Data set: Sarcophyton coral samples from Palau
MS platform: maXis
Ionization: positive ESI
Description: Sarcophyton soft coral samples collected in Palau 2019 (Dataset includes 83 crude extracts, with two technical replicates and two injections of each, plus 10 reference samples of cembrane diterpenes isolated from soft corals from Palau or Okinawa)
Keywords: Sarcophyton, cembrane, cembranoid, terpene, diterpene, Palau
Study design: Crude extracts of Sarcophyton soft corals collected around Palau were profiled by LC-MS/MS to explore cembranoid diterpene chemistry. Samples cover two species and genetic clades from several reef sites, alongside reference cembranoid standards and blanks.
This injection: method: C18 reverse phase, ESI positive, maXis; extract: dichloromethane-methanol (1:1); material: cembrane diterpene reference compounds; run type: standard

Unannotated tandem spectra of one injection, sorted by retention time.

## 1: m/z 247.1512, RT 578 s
76.9074, 4 / 107.0307, 13 / 124.0587, 100 / 125.0628, 7 / 148.0612, 16 / 165.0884, 12 / 228.1310, 4 / 228.2142, 4 / 245.1260, 5

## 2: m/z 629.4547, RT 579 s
158.9390, 3 / 165.0298, 5 / 181.0637, 4 / 184.8681, 4 / 340.1909, 5 / 341.1989, 100 / 342.2053, 24 / 343.2072, 5 / 357.1931, 7 / 359.2117, 7 / 611.4404, 5 / 627.4367, 16 / 627.5201, 6 / 629.4559, 66

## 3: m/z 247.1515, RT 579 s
83.0251, 7 / 107.0320, 11 / 124.0591, 100 / 125.0622, 7 / 148.0621, 37 / 165.0899, 5 / 168.0839, 3

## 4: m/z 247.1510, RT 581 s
80.9141, 8 / 83.0253, 9 / 107.0291, 9 / 120.9435, 5 / 124.0592, 100 / 125.0629, 12 / 125.9415, 5 / 137.9378, 4 / 138.9530, 4 / 148.0607, 23 / 163.0724, 3 / 165.0918, 14

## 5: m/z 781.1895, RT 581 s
211.0765, 1 / 223.0426, 1 / 284.8008, 1 / 299.0571, 1 / 341.2012, 1 / 355.0659, 1 / 357.0613, 1 / 359.0240, 1 / 373.0893, 1 / 736.6883, 1 / 777.5994, 1 / 779.3305, 1 / 779.5431, 1 / 781.1901, 100

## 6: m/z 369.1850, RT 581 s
123.0136, 51 / 137.0696, 29 / 163.0514, 38 / 177.0704, 28 / 179.0463, 36 / 181.0637, 65 / 183.0403, 31 / 184.8686, 33 / 197.0606, 36 / 209.0596, 30 / 223.0810, 55 / 237.0928, 100 / 239.0784, 31 / 367.1626, 87

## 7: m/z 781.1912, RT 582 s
135.0923, 1 / 197.0587, 1 / 223.0465, 1 / 281.0438, 1 / 284.8029, 1 / 355.0620, 2 / 356.0617, 1 / 357.0586, 2 / 358.0586, 1 / 359.0173, 1 / 360.0224, 1 / 361.0229, 1 / 777.5541, 1 / 781.1910, 100

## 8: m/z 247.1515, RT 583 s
83.0247, 4 / 107.0306, 12 / 108.0275, 4 / 116.9443, 5 / 124.0593, 100 / 125.0643, 3 / 148.0614, 25 / 149.0628, 4 / 165.0854, 4 / 174.0506, 4

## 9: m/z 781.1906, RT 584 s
133.0767, 2 / 181.0673, 2 / 191.0120, 2 / 197.0612, 2 / 203.1578, 2 / 251.0710, 2 / 253.0866, 2 / 284.8029, 4 / 356.0609, 3 / 361.0182, 2 / 778.5387, 2 / 779.4564, 2 / 779.5309, 3 / 781.1893, 100

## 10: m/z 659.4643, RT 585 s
218.1099, 2 / 325.2009, 6 / 341.1997, 4 / 355.1777, 8 / 356.1826, 4 / 357.1948, 8 / 371.2173, 3 / 387.2054, 10 / 389.2234, 23 / 390.2254, 5 / 391.2050, 3 / 627.4423, 5 / 657.4570, 8 / 659.4649, 100

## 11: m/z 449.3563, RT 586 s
123.0148, 4 / 148.9975, 5 / 163.0534, 5 / 184.8676, 17 / 209.0620, 7 / 222.0984, 5 / 237.0920, 5 / 389.2191, 7 / 391.2003, 6 / 446.3517, 5 / 447.1700, 4 / 447.2257, 6 / 447.2953, 8 / 449.3559, 100

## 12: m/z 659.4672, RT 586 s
177.1089, 4 / 284.8028, 4 / 341.2018, 4 / 355.1670, 6 / 356.1848, 6 / 357.1927, 30 / 359.2069, 6 / 373.1900, 7 / 387.2095, 9 / 389.2217, 26 / 657.3749, 7 / 657.4498, 10 / 657.5222, 5 / 659.4646, 100

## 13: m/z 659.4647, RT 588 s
341.1964, 6 / 355.1811, 2 / 356.1855, 2 / 357.1942, 33 / 358.1944, 5 / 359.2051, 3 / 387.2064, 13 / 388.2116, 3 / 389.2201, 15 / 390.2245, 4 / 627.4377, 2 / 628.4502, 3 / 657.4502, 11 / 659.4661, 100

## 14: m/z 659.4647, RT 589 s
284.8003, 6 / 341.2000, 6 / 355.1795, 5 / 357.1954, 34 / 358.1993, 6 / 387.2055, 15 / 389.2251, 22 / 390.2269, 8 / 627.4445, 4 / 628.4440, 4 / 657.4528, 10 / 657.5022, 6 / 657.5522, 4 / 659.4661, 100

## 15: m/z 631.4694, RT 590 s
158.9422, 4 / 327.2191, 44 / 328.2224, 13 / 341.2010, 39 / 342.2024, 8 / 343.2124, 12 / 345.2201, 3 / 357.1953, 5 / 359.2122, 6 / 571.5042, 4 / 628.4442, 17 / 629.4516, 44 / 629.5427, 3 / 631.4679, 100

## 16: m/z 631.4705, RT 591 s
158.9412, 6 / 313.2025, 9 / 327.2189, 60 / 328.2212, 10 / 341.1978, 36 / 342.2039, 9 / 343.2140, 9 / 357.1886, 4 / 358.2006, 6 / 359.2136, 3 / 628.4418, 22 / 629.4528, 45 / 629.5507, 5 / 631.4703, 100

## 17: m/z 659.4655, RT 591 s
231.1191, 3 / 249.1312, 6 / 355.1811, 6 / 357.1970, 18 / 358.1996, 9 / 359.2124, 5 / 387.2070, 10 / 388.2087, 3 / 389.2211, 22 / 390.2263, 3 / 657.3657, 3 / 657.4570, 12 / 657.5499, 4 / 659.4659, 100

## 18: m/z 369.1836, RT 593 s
123.0149, 29 / 135.0502, 22 / 162.8862, 23 / 179.0484, 41 / 179.0827, 32 / 181.0634, 36 / 184.8691, 100 / 195.0798, 24 / 197.0564, 26 / 223.0766, 50 / 237.0939, 88 / 255.1053, 28 / 279.1050, 24 / 367.2057, 44

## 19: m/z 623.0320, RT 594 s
289.9301, 7 / 331.9417, 10 / 351.9540, 7 / 353.9459, 5 / 393.9611, 15 / 413.9702, 13 / 415.9630, 13 / 455.9814, 15 / 475.9893, 19 / 477.9855, 34 / 540.0048, 84 / 541.0073, 14 / 558.0136, 26 / 623.0314, 100

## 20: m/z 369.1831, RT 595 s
121.0725, 27 / 123.0127, 63 / 165.0352, 41 / 178.0756, 24 / 179.0479, 45 / 179.0823, 41 / 183.0434, 55 / 184.8688, 100 / 197.0527, 28 / 223.0740, 42 / 237.0940, 58 / 295.1393, 26 / 311.1294, 25 / 367.1547, 31

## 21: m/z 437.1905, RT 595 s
123.0129, 13 / 179.0445, 6 / 181.0618, 4 / 184.8705, 8 / 205.0637, 5 / 209.0570, 10 / 225.0537, 5 / 237.0934, 7 / 239.0761, 6 / 267.1059, 11 / 294.1279, 5 / 435.2220, 10 / 435.2603, 8 / 437.1886, 100

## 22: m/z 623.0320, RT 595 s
289.9318, 6 / 331.9439, 9 / 351.9503, 8 / 353.9471, 5 / 393.9630, 19 / 413.9688, 11 / 415.9658, 10 / 455.9824, 12 / 475.9883, 15 / 477.9867, 33 / 540.0030, 79 / 541.0056, 10 / 558.0161, 29 / 623.0316, 100

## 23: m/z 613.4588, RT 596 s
107.9365, 5 / 195.0829, 3 / 215.1252, 4 / 311.2227, 4 / 325.2035, 100 / 326.2071, 23 / 327.2198, 4 / 340.1924, 26 / 341.1956, 6 / 610.3384, 9 / 611.2930, 3 / 611.3402, 6 / 611.4375, 4 / 613.4581, 71

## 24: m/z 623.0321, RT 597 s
289.9288, 5 / 331.9428, 9 / 351.9527, 5 / 393.9629, 17 / 413.9699, 11 / 415.9655, 10 / 455.9819, 15 / 457.9767, 5 / 475.9898, 18 / 477.9857, 30 / 540.0038, 79 / 541.0062, 8 / 558.0150, 24 / 623.0318, 100

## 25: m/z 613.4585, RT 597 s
181.0653, 7 / 225.0600, 6 / 226.9348, 7 / 237.0932, 8 / 277.1298, 8 / 295.1421, 17 / 325.2044, 88 / 326.2091, 28 / 340.1942, 24 / 359.2166, 10 / 610.3422, 36 / 611.3430, 26 / 611.4349, 16 / 613.4617, 100

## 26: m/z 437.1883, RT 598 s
123.0138, 15 / 169.0226, 7 / 177.0640, 6 / 179.0455, 7 / 184.8677, 14 / 209.0601, 7 / 267.1069, 7 / 303.1101, 6 / 335.1366, 4 / 335.2080, 5 / 435.1489, 5 / 435.2023, 6 / 435.2689, 7 / 437.1905, 100

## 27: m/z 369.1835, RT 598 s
121.0341, 60 / 124.9977, 53 / 137.0297, 53 / 163.0512, 63 / 181.0635, 55 / 184.8674, 100 / 209.0574, 50 / 223.0796, 68 / 237.0939, 46 / 266.9906, 34 / 293.1225, 66 / 309.1257, 74 / 367.1551, 97 / 367.2006, 76

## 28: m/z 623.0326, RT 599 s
289.9292, 5 / 331.9453, 8 / 351.9501, 7 / 393.9625, 18 / 413.9696, 9 / 415.9661, 14 / 455.9831, 16 / 457.9795, 8 / 475.9920, 16 / 477.9868, 30 / 540.0051, 83 / 541.0070, 9 / 558.0175, 28 / 623.0317, 100

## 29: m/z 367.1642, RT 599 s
123.0130, 56 / 177.0658, 58 / 179.0829, 57 / 181.0593, 51 / 183.0413, 47 / 184.8678, 100 / 221.0939, 83 / 223.0767, 74 / 237.0939, 95 / 279.1075, 48 / 307.1356, 55 / 364.2568, 44 / 365.1461, 73 / 367.1652, 66

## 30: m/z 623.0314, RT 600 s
289.9297, 4 / 331.9446, 8 / 351.9477, 7 / 393.9641, 17 / 413.9708, 10 / 415.9648, 9 / 455.9832, 14 / 457.9828, 5 / 475.9905, 17 / 477.9859, 33 / 540.0032, 86 / 541.0051, 11 / 558.0158, 24 / 623.0323, 100

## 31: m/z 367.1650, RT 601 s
123.0131, 43 / 138.0375, 28 / 165.0253, 33 / 179.0452, 64 / 179.0874, 56 / 181.0626, 59 / 183.0447, 58 / 184.8676, 31 / 209.0602, 28 / 237.0927, 100 / 293.1195, 33 / 305.1595, 35 / 365.1474, 45 / 365.1873, 57

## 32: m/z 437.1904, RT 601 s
181.0646, 7 / 191.0484, 9 / 209.0613, 8 / 237.0971, 5 / 251.1068, 5 / 267.1112, 7 / 279.1082, 5 / 295.1407, 7 / 376.1736, 5 / 379.2015, 7 / 435.1956, 9 / 435.2255, 11 / 435.3405, 5 / 437.1872, 100

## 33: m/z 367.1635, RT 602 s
80.9144, 48 / 93.0369, 38 / 123.0126, 44 / 124.9936, 38 / 137.0326, 45 / 184.8693, 81 / 223.0790, 68 / 235.1103, 55 / 237.0957, 100 / 249.0918, 55 / 251.0691, 43 / 293.1246, 59 / 295.1394, 64 / 365.1776, 73

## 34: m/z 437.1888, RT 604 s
137.0291, 5 / 162.9723, 5 / 163.0520, 5 / 179.0454, 6 / 192.0562, 5 / 204.0497, 4 / 237.0953, 7 / 249.0938, 6 / 267.1075, 7 / 279.1481, 5 / 291.1754, 5 / 435.1932, 8 / 435.2701, 8 / 437.1887, 100

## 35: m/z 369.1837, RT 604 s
123.0160, 76 / 145.0759, 40 / 177.0692, 29 / 179.0883, 29 / 181.0621, 42 / 183.0388, 27 / 197.0608, 42 / 209.0574, 44 / 237.0919, 100 / 238.0946, 29 / 249.1223, 37 / 311.1732, 39 / 367.1631, 54 / 367.2142, 64

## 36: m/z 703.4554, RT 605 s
123.0135, 4 / 195.0752, 1 / 209.0567, 1 / 237.0961, 2 / 351.1661, 2 / 368.2052, 2 / 369.1800, 2 / 642.5409, 2 / 700.4216, 2 / 700.6588, 1 / 701.4305, 6 / 701.4937, 2 / 701.5357, 3 / 703.4561, 100

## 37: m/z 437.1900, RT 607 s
123.0118, 6 / 181.0613, 9 / 184.8721, 6 / 195.0762, 10 / 197.0581, 8 / 209.0583, 10 / 223.0783, 6 / 235.1115, 5 / 237.0872, 5 / 267.1042, 14 / 303.1085, 5 / 323.1385, 5 / 435.1908, 12 / 437.1878, 100

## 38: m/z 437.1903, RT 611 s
123.0584, 4 / 177.0685, 7 / 179.0842, 5 / 184.8655, 5 / 193.0627, 9 / 205.0640, 5 / 209.0599, 6 / 265.0895, 7 / 267.1062, 8 / 277.1260, 6 / 365.1784, 4 / 435.1882, 19 / 435.2672, 7 / 437.1910, 100

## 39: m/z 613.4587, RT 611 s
123.0119, 3 / 237.0935, 4 / 282.2691, 3 / 295.1051, 4 / 323.1370, 3 / 325.2032, 100 / 326.2076, 18 / 327.2144, 5 / 341.1948, 3 / 351.1657, 3 / 610.3429, 9 / 611.3497, 4 / 611.4418, 9 / 613.4598, 58

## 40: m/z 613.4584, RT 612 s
123.0122, 5 / 181.0619, 4 / 193.0639, 5 / 195.0807, 4 / 282.2683, 5 / 295.1368, 4 / 325.2030, 100 / 326.2090, 18 / 327.2175, 7 / 610.3431, 13 / 611.2913, 5 / 611.3405, 8 / 611.4402, 10 / 613.4561, 68

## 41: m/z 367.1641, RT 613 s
110.9743, 31 / 123.0140, 42 / 132.9640, 35 / 159.0915, 34 / 165.0283, 31 / 179.0463, 32 / 179.0833, 36 / 184.8689, 39 / 193.0611, 46 / 195.0759, 42 / 237.0950, 100 / 309.1550, 31 / 311.1330, 32 / 365.1796, 66

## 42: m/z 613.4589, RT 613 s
123.0140, 2 / 184.8665, 2 / 237.0932, 2 / 325.2033, 100 / 326.2068, 23 / 327.2141, 4 / 610.3430, 9 / 611.3452, 5 / 611.4427, 4 / 611.5023, 2 / 613.4577, 62

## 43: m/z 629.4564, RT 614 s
165.0299, 4 / 181.0617, 5 / 197.0593, 3 / 327.2132, 4 / 340.1951, 5 / 341.1992, 100 / 342.2023, 28 / 357.2003, 5 / 359.2048, 6 / 585.5325, 4 / 611.4390, 6 / 627.4352, 7 / 627.5377, 11 / 629.4523, 54

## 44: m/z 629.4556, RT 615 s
165.0281, 9 / 193.0626, 4 / 237.0938, 8 / 253.1240, 5 / 341.1985, 100 / 342.2011, 23 / 343.2154, 5 / 357.1955, 12 / 359.2092, 7 / 585.5361, 5 / 611.4428, 5 / 627.4423, 5 / 627.5339, 6 / 629.4523, 42

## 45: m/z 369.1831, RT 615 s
80.9132, 40 / 123.0139, 92 / 179.0818, 63 / 181.0624, 99 / 184.8685, 68 / 195.0444, 50 / 197.0588, 74 / 221.0937, 55 / 223.0770, 76 / 237.0903, 59 / 280.1466, 43 / 293.1182, 45 / 295.1420, 84 / 367.1675, 100

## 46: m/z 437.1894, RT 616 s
123.0134, 11 / 179.0822, 5 / 197.0570, 7 / 207.0820, 6 / 209.0609, 6 / 235.0786, 6 / 249.0961, 8 / 265.0947, 8 / 266.0957, 5 / 293.1262, 6 / 303.1086, 6 / 435.2280, 15 / 435.2987, 8 / 437.1891, 100

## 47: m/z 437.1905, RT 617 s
123.0145, 12 / 163.0503, 6 / 181.0611, 6 / 193.0643, 6 / 263.1075, 6 / 265.0893, 6 / 277.1264, 6 / 377.1817, 8 / 379.1678, 6 / 435.1917, 11 / 435.2234, 9 / 435.2717, 6 / 435.3003, 6 / 437.1889, 100

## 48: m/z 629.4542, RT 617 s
137.0298, 3 / 165.0306, 8 / 235.1157, 3 / 340.1905, 3 / 341.1989, 100 / 342.2036, 27 / 343.2124, 3 / 357.1961, 11 / 359.2074, 5 / 585.5386, 3 / 611.4453, 4 / 627.3278, 5 / 627.5322, 7 / 629.4550, 40

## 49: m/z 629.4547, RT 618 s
123.0130, 4 / 165.0293, 6 / 181.0630, 4 / 340.1876, 7 / 341.1986, 100 / 342.2018, 21 / 343.2101, 4 / 357.1973, 15 / 359.2079, 16 / 585.5287, 5 / 627.4432, 7 / 627.4920, 6 / 627.5302, 9 / 629.4529, 58

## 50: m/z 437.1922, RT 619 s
141.0697, 4 / 179.0462, 5 / 184.8642, 6 / 191.0452, 7 / 197.0612, 6 / 207.0807, 5 / 209.0592, 5 / 223.0778, 10 / 267.1027, 4 / 363.1618, 4 / 379.1644, 4 / 435.2206, 14 / 435.2620, 6 / 437.1885, 100

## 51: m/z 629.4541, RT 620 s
123.0142, 3 / 165.0293, 8 / 265.0913, 3 / 340.1895, 4 / 341.1472, 3 / 341.1997, 100 / 342.2001, 20 / 343.2122, 7 / 357.1909, 6 / 359.2118, 8 / 611.4409, 4 / 627.4332, 6 / 627.5246, 10 / 629.4554, 37

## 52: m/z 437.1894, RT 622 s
123.0136, 6 / 179.0823, 4 / 181.0641, 5 / 193.0657, 5 / 197.0596, 4 / 209.0620, 6 / 235.1137, 5 / 251.1076, 6 / 267.1046, 10 / 349.1557, 5 / 435.1924, 10 / 435.2253, 8 / 435.2681, 4 / 437.1874, 100

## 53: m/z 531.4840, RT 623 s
195.0842, 5 / 204.0378, 4 / 223.0770, 5 / 226.9345, 4 / 236.1189, 5 / 263.1238, 4 / 281.1194, 5 / 305.1677, 5 / 318.7775, 4 / 529.2071, 4 / 529.2620, 5 / 529.3138, 5 / 529.4218, 15 / 531.4849, 100

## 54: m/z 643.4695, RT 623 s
181.0651, 7 / 216.1298, 6 / 237.0945, 6 / 295.1390, 6 / 325.2081, 6 / 341.1989, 41 / 342.2051, 7 / 371.2115, 16 / 372.2149, 6 / 373.2277, 16 / 612.4515, 6 / 641.4466, 6 / 641.5479, 26 / 643.4686, 100

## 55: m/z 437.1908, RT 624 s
137.0282, 5 / 193.0618, 6 / 205.0660, 4 / 209.0595, 6 / 221.0607, 5 / 235.1105, 4 / 237.0910, 5 / 267.1017, 7 / 293.1243, 4 / 349.1913, 5 / 435.1923, 13 / 435.2286, 8 / 435.2701, 9 / 437.1884, 100

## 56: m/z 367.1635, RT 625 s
123.0131, 88 / 137.0317, 45 / 163.0503, 63 / 177.0703, 44 / 179.0511, 44 / 181.0634, 100 / 184.8658, 45 / 209.0623, 59 / 223.0783, 70 / 237.0948, 73 / 238.0939, 44 / 309.1551, 36 / 365.1820, 53 / 367.1678, 80

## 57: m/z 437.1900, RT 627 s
123.0148, 6 / 193.0624, 4 / 205.0613, 8 / 209.0597, 7 / 235.1149, 4 / 251.0752, 6 / 267.1077, 7 / 293.1270, 4 / 295.1420, 5 / 349.1560, 4 / 377.1844, 4 / 379.1647, 8 / 435.1929, 17 / 437.1877, 100

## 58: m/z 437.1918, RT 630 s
123.0136, 8 / 137.0325, 5 / 177.0662, 6 / 191.0561, 4 / 193.0604, 7 / 209.0569, 7 / 223.0764, 7 / 237.0933, 7 / 267.1070, 6 / 281.0920, 5 / 351.2001, 4 / 435.2008, 9 / 435.2832, 5 / 437.1883, 100

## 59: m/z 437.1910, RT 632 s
123.0152, 5 / 184.8652, 5 / 209.0587, 12 / 223.0754, 6 / 237.0917, 6 / 251.0751, 4 / 267.1104, 6 / 307.1398, 4 / 367.1627, 4 / 375.1672, 5 / 435.1592, 5 / 435.1896, 9 / 435.2234, 7 / 437.1876, 100

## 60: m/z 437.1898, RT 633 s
123.0129, 5 / 163.0499, 5 / 177.0661, 6 / 209.0607, 7 / 221.0953, 6 / 237.0925, 6 / 249.0899, 6 / 251.1098, 5 / 267.1019, 6 / 295.1403, 5 / 347.1711, 5 / 349.1901, 6 / 435.2131, 7 / 437.1871, 100

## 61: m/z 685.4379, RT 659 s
685.4377, 100

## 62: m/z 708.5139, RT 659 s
439.2000, 13 / 440.2036, 3 / 495.2628, 82 / 496.2682, 27 / 497.2714, 4 / 551.3275, 99 / 552.3310, 42 / 553.3317, 7 / 607.3909, 100 / 608.3939, 40 / 609.3970, 9 / 663.4548, 71 / 664.4572, 37 / 665.4611, 9

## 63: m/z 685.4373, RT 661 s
685.4366, 100

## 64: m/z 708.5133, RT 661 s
439.1977, 17 / 440.2058, 4 / 495.2627, 77 / 496.2664, 26 / 497.2686, 4 / 551.3270, 97 / 552.3301, 36 / 553.3325, 6 / 607.3903, 100 / 608.3936, 43 / 609.3972, 10 / 663.4545, 79 / 664.4581, 38 / 665.4622, 9

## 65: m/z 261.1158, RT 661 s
179.0852, 5 / 189.0714, 7 / 212.9875, 5 / 261.1155, 100

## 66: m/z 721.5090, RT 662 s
439.1979, 2 / 495.2618, 10 / 496.2683, 3 / 551.3263, 13 / 552.3289, 4 / 607.3909, 13 / 608.3954, 4 / 663.4538, 9 / 664.4582, 4 / 685.4376, 100 / 686.4393, 5

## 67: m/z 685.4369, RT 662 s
685.4364, 100

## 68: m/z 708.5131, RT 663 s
439.1989, 15 / 440.2004, 4 / 495.2624, 81 / 496.2665, 24 / 497.2682, 4 / 551.3267, 100 / 552.3297, 38 / 553.3337, 8 / 607.3903, 90 / 608.3945, 39 / 609.3997, 7 / 663.4541, 72 / 664.4584, 34 / 665.4595, 9

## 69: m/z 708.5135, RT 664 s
439.2010, 17 / 440.1998, 4 / 495.2631, 88 / 496.2671, 27 / 497.2701, 6 / 551.3266, 100 / 552.3304, 36 / 553.3339, 5 / 607.3922, 83 / 608.3950, 35 / 609.4023, 8 / 663.4543, 59 / 664.4566, 33 / 665.4608, 6

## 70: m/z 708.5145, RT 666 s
439.2036, 9 / 440.2006, 5 / 495.2625, 77 / 496.2690, 27 / 497.2732, 7 / 551.3279, 100 / 552.3268, 31 / 553.3340, 7 / 607.3912, 89 / 608.3958, 44 / 609.3995, 8 / 663.4568, 62 / 664.4573, 38 / 665.4644, 6

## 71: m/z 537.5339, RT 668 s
281.2817, 17 / 282.2664, 100 / 283.2691, 23 / 299.2944, 23 / 300.2974, 4 / 537.5322, 3

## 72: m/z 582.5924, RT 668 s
281.2814, 22 / 282.2665, 100 / 283.2714, 19 / 299.2939, 47 / 300.2980, 10 / 537.5321, 20 / 538.5341, 8 / 580.6172, 4

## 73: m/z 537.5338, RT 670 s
123.0119, 2 / 237.0952, 2 / 281.2816, 15 / 282.2661, 100 / 283.2683, 19 / 284.2731, 3 / 295.1389, 2 / 299.2939, 16 / 300.2976, 5

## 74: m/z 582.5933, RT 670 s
123.0128, 4 / 137.0293, 3 / 226.9370, 4 / 267.1061, 3 / 281.2820, 23 / 282.2662, 100 / 283.2703, 23 / 284.2733, 4 / 295.1420, 4 / 299.2942, 40 / 300.2955, 14 / 537.5311, 18 / 538.5397, 6 / 580.6444, 3

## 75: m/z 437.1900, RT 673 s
123.0115, 7 / 193.0636, 6 / 204.0444, 5 / 209.0612, 10 / 237.0928, 7 / 249.0940, 6 / 251.0733, 6 / 251.1134, 5 / 265.0906, 5 / 267.1020, 5 / 291.1839, 5 / 379.1972, 6 / 435.1887, 8 / 437.1894, 100

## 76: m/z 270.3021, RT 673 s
83.0530, 3 / 100.0825, 2 / 102.0978, 5 / 148.0595, 3 / 158.9762, 3 / 185.1935, 3 / 186.2005, 32 / 187.2027, 3 / 204.0401, 7 / 226.2365, 12 / 227.2346, 2 / 254.2377, 2 / 268.2494, 2 / 270.3009, 100

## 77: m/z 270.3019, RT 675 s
69.0325, 3 / 83.0531, 2 / 85.0668, 2 / 133.9923, 3 / 181.0622, 3 / 184.1842, 3 / 186.2010, 31 / 187.2067, 5 / 204.0479, 3 / 226.2364, 9 / 227.2410, 3 / 230.2308, 2 / 254.2387, 2 / 270.3022, 100

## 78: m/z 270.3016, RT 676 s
102.0976, 2 / 132.9595, 2 / 156.1504, 2 / 184.1839, 3 / 186.2003, 27 / 187.2069, 3 / 188.0632, 2 / 204.0418, 6 / 205.0477, 2 / 211.0723, 2 / 226.2366, 9 / 254.2310, 4 / 268.2507, 2 / 270.3027, 100

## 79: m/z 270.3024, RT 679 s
114.0982, 4 / 132.9575, 2 / 184.1844, 4 / 185.1913, 2 / 186.2027, 32 / 187.2049, 3 / 204.0437, 4 / 211.0763, 2 / 226.2392, 5 / 227.2371, 3 / 254.2287, 2 / 270.3018, 100

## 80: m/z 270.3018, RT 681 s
97.0334, 2 / 102.0988, 4 / 134.9794, 3 / 148.0590, 2 / 181.0563, 2 / 184.1835, 3 / 186.2010, 24 / 187.2040, 4 / 204.0412, 4 / 226.2348, 7 / 227.2431, 2 / 230.1255, 2 / 268.2528, 3 / 270.3020, 100

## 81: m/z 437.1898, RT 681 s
90.9440, 7 / 123.0125, 7 / 193.0635, 12 / 209.0608, 11 / 231.0430, 6 / 251.1098, 7 / 265.0880, 7 / 267.1057, 6 / 303.1060, 6 / 369.1955, 6 / 435.1838, 10 / 435.2316, 9 / 435.2620, 7 / 437.1884, 100

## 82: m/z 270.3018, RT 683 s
83.0520, 3 / 85.0678, 2 / 100.0785, 2 / 102.0909, 2 / 132.9615, 2 / 136.0219, 2 / 186.2008, 39 / 187.2056, 6 / 204.0392, 3 / 226.2368, 15 / 270.3008, 100

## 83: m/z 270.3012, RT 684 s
85.0686, 2 / 102.0998, 2 / 156.1504, 4 / 158.1664, 2 / 186.2003, 27 / 187.2041, 3 / 202.0222, 2 / 204.0406, 7 / 226.2357, 10 / 227.2430, 3 / 230.1250, 3 / 254.2283, 2 / 270.3008, 100

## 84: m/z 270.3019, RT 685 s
100.0436, 4 / 100.0807, 2 / 102.0965, 8 / 132.9588, 4 / 184.1890, 2 / 186.2007, 37 / 187.2034, 7 / 204.0423, 6 / 226.2356, 17 / 230.1200, 4 / 230.1541, 2 / 254.2368, 4 / 268.2471, 2 / 270.3014, 100

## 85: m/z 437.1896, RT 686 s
90.9432, 4 / 123.0131, 7 / 179.0480, 4 / 179.0854, 4 / 181.0625, 7 / 204.0393, 4 / 209.0590, 10 / 251.0688, 5 / 251.1117, 6 / 267.1043, 5 / 303.1068, 6 / 435.1977, 5 / 435.2268, 7 / 437.1873, 100

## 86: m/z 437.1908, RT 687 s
165.0300, 6 / 179.0471, 10 / 195.0813, 7 / 204.0434, 5 / 207.0767, 5 / 209.0596, 9 / 221.0940, 4 / 223.0729, 5 / 295.1387, 4 / 378.1868, 4 / 379.1990, 4 / 435.1844, 9 / 435.2248, 7 / 437.1901, 100

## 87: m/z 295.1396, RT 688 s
90.9439, 100 / 123.0121, 11 / 158.9409, 37 / 179.0456, 26 / 185.0995, 6 / 186.2047, 6 / 223.0761, 7 / 235.0804, 8 / 237.0925, 37 / 254.2697, 20 / 255.2791, 7 / 277.1288, 8 / 293.1215, 20 / 295.1432, 9

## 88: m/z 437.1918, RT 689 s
123.0134, 6 / 163.0523, 5 / 177.0666, 7 / 193.0628, 7 / 209.0601, 6 / 223.0795, 8 / 237.0976, 6 / 265.0920, 7 / 267.1119, 7 / 301.1269, 5 / 369.1936, 7 / 435.1914, 7 / 435.2375, 10 / 437.1870, 100

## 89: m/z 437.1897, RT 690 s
123.0133, 12 / 169.0261, 5 / 204.0435, 6 / 209.0634, 5 / 251.0770, 6 / 251.1103, 8 / 303.1090, 7 / 333.1858, 5 / 369.1835, 5 / 371.1739, 5 / 375.2068, 5 / 379.1606, 7 / 435.2279, 10 / 437.1897, 100

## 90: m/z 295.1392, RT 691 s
90.9438, 100 / 91.9481, 5 / 158.9398, 31 / 160.9907, 8 / 179.0464, 37 / 226.9333, 6 / 235.0784, 7 / 237.0939, 23 / 254.2684, 20 / 255.2770, 6 / 293.0373, 6 / 293.1240, 8 / 293.1575, 6 / 295.1386, 13

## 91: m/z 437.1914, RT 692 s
121.0349, 8 / 123.0142, 7 / 193.0606, 8 / 209.0614, 12 / 223.0753, 8 / 235.1209, 6 / 237.0919, 6 / 251.1137, 7 / 277.1293, 6 / 295.1369, 8 / 303.1068, 7 / 377.1897, 10 / 435.2221, 19 / 437.1872, 100
